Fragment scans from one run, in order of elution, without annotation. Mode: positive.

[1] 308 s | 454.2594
(136.093, 120) (171.106, 127) (189.111, 162) (245.164, 1000) (246.168, 196)
(273.163, 462) (275.181, 358) (286.181, 256) (292.203, 99) (304.213, 139)
(370.232, 880) (371.235, 230) (382.226, 212) (400.244, 198)

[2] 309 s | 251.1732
(96.059, 30) (110.089, 1000) (111.093, 66) (132.067, 29) (138.090, 46)
(166.089, 71) (172.093, 28) (178.161, 375) (179.161, 37) (195.141, 109)
(204.067, 30) (204.115, 35) (223.188, 131) (234.159, 38)

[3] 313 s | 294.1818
(98.110, 72) (116.126, 141) (128.125, 102) (130.066, 74) (143.077, 92)
(144.125, 175) (161.092, 212) (166.073, 99) (168.127, 121) (212.159, 190)
(230.174, 1000) (231.176, 91) (258.172, 640) (276.183, 307)

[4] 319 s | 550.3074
(179.148, 204) (207.147, 284) (208.157, 155) (209.166, 375) (238.189, 135)
(251.190, 129) (304.213, 240) (352.252, 119) (436.281, 159) (496.305, 455)
(498.319, 157) (514.324, 1000) (515.318, 251) (532.332, 372)

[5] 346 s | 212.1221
(125.090, 1000) (126.093, 139) (132.957, 60) (153.085, 118) (154.102, 51)
(158.967, 64) (164.092, 51) (166.109, 49) (168.078, 66) (177.105, 55)
(183.097, 49) (184.990, 56) (185.954, 68) (195.105, 455)

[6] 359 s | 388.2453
(127.107, 150) (179.145, 378) (181.161, 401) (207.146, 270) (208.147, 118)
(209.162, 776) (211.179, 186) (226.186, 122) (238.192, 1000) (239.196, 135)
(304.213, 546) (305.215, 97) (306.222, 270) (354.255, 105)

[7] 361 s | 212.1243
(111.020, 78) (125.089, 1000) (126.090, 170) (136.045, 62) (150.979, 115)
(153.091, 132) (154.098, 140) (166.123, 91) (167.113, 60) (170.090, 62)
(175.148, 72) (184.979, 93) (195.107, 331) (202.992, 115)

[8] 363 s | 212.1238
(111.025, 62) (112.093, 58) (125.089, 1000) (138.880, 70) (150.958, 65)
(153.082, 142) (166.125, 68) (166.971, 78) (169.087, 93) (183.040, 63)
(184.137, 76) (195.102, 191) (196.113, 64) (202.993, 145)

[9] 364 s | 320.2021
(98.073, 77) (100.092, 41) (128.086, 46) (136.094, 54) (155.106, 57)
(186.120, 40) (216.130, 83) (228.156, 41) (232.176, 68) (233.164, 246)
(234.169, 56) (261.164, 1000) (262.167, 134) (303.188, 80)

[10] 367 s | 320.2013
(98.076, 57) (107.065, 39) (134.080, 56) (136.097, 119) (155.102, 68)
(216.132, 148) (217.135, 35) (233.164, 459) (234.168, 64) (260.176, 51)
(261.161, 1000) (262.165, 306) (263.171, 46) (303.189, 75)

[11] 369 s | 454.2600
(110.089, 76) (136.082, 1000) (171.105, 67) (189.116, 67) (245.164, 326)
(257.164, 106) (268.146, 222) (273.159, 80) (275.179, 245) (292.221, 62)
(304.214, 527) (370.231, 397) (371.236, 108) (436.266, 85)

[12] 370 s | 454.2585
(107.063, 125) (120.100, 128) (136.083, 1000) (137.087, 149) (141.123, 128)
(192.094, 131) (229.165, 161) (245.164, 709) (268.143, 460) (273.163, 207)
(275.182, 438) (276.182, 211) (304.209, 600) (370.232, 922)

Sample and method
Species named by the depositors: Colostethus panamansis
Mass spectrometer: maXis
Medium: R2A broth
Setting: dorsal skin
Extract: ethyl acetate
Title: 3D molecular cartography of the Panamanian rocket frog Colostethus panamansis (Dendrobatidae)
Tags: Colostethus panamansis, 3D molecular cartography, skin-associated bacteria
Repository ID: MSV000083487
